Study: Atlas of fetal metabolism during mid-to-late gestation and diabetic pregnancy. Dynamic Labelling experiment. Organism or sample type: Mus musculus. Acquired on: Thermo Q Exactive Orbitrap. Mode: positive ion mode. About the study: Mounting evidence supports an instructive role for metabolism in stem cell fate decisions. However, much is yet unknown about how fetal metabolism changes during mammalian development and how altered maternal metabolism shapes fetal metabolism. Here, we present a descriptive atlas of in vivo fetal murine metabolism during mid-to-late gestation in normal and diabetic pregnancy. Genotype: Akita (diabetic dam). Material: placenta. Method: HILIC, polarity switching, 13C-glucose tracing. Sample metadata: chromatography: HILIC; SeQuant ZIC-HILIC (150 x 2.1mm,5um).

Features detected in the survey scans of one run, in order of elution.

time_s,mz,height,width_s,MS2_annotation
383,126.0265,3.1e5,12,
383,127.0188,2.0e5,12,
383,191.1022,1.7e5,9,
383,435.9872,1.7e5,12,
383,511.8985,1.5e5,12,
383,104.0708,1.4e5,41,
383,209.0681,1.4e5,12,
383,160.9666,9.8e4,12,
383,259.8974,8.1e4,12,
386,100.0759,4.1e5,15,
386,276.1543,3.7e5,18,C11H22N3O5+
386,87.0444,1.2e5,18,
390,178.1068,1.0e5,19,
390,88.0760,9.6e4,68,
393,156.0765,9.2e6,19,histidine; C6H9N3O2 [M+H]+
393,110.0714,3.0e6,19,
393,194.0321,1.1e5,26,
393,157.0735,9.1e4,16,
396,252.9502,2.6e5,13,
396,236.9763,8.3e4,13,
399,348.0688,1.9e6,16,
399,176.1276,7.2e5,16,
399,386.0245,3.2e5,13,
399,144.9270,1.2e5,43,
403,131.0528,2.4e5,13,
403,136.0614,1.3e5,38,
403,559.1556,1.1e5,16,
403,276.1901,9.9e4,19,
406,133.0603,7.0e5,16,
406,90.0552,5.0e5,10,
406,101.0711,4.9e5,10,
406,102.0551,1.4e5,23,
406,208.9719,9.0e4,13,
409,147.0760,1.5e7,19,C5H10N2O3 [M+H]+
409,132.0653,2.9e6,16,
409,131.0530,1.3e6,22,
409,84.0447,1.3e6,25,
409,132.0563,6.3e5,16,
409,222.9874,2.6e5,16,
409,93.0652,2.5e5,10,
409,129.0657,2.0e5,19,
409,338.1807,1.7e5,19,
409,86.0604,1.6e5,16,
409,279.0466,1.1e5,26,
409,207.0136,1.1e5,22,
409,148.0731,1.1e5,19,
409,150.0860,1.0e5,13,
409,167.0212,8.5e4,22,
412,664.1137,1.6e6,16,
412,123.0552,1.2e6,25,
412,290.0858,8.3e5,13,
412,185.0318,6.9e5,22,
412,326.1068,6.1e5,13,
412,364.0624,4.7e5,13,
412,213.0978,4.5e5,44,
412,308.0965,3.4e5,16,
412,288.0736,3.0e5,13,
412,214.0902,2.7e5,32,
412,332.5603,2.3e5,16,
412,702.0691,1.8e5,16,
412,169.0578,1.5e5,25,
412,171.0758,1.5e5,22,
412,348.0882,1.3e5,13,
412,402.0181,8.8e4,13,
412,130.0548,8.4e4,22,
412,188.1024,8.1e4,16,
415,162.1120,7.9e6,16,C7H16NO3+
415,118.0862,5.9e6,22,
415,110.0271,4.4e5,12,
415,308.0895,4.0e5,15,
415,204.1224,3.1e5,16,
415,247.1392,1.4e5,16,
415,144.1016,1.3e5,22,C7H14NO2+
418,133.0732,2.5e5,12,
418,114.0662,1.7e5,9,
421,133.0800,3.5e6,9,
421,362.0822,2.8e5,21,
421,258.0979,2.3e5,12,
421,473.1178,9.9e4,24,
421,259.1069,9.5e4,24,
424,258.1091,3.4e7,21,C8H21NO6P+
424,296.0648,1.0e7,18,C8H20NO6P [M+K]+
424,104.1071,1.4e6,21,
424,102.0551,6.0e5,15,
424,132.0700,5.1e5,24,
424,149.0634,4.3e5,12,
424,150.0667,3.2e5,12,
424,284.1052,2.2e5,21,
424,132.0674,1.9e5,18,
424,236.9915,1.3e5,21,
424,223.9713,1.1e5,15,
424,207.9976,1.1e5,15,
424,124.9985,9.9e4,21,
427,132.0816,1.5e6,18,
427,132.0712,1.3e6,18,
427,132.0806,1.3e6,15,
427,132.0831,5.1e5,15,
427,553.1666,2.5e5,15,
427,132.0680,2.1e5,18,
427,132.0929,2.0e5,15,
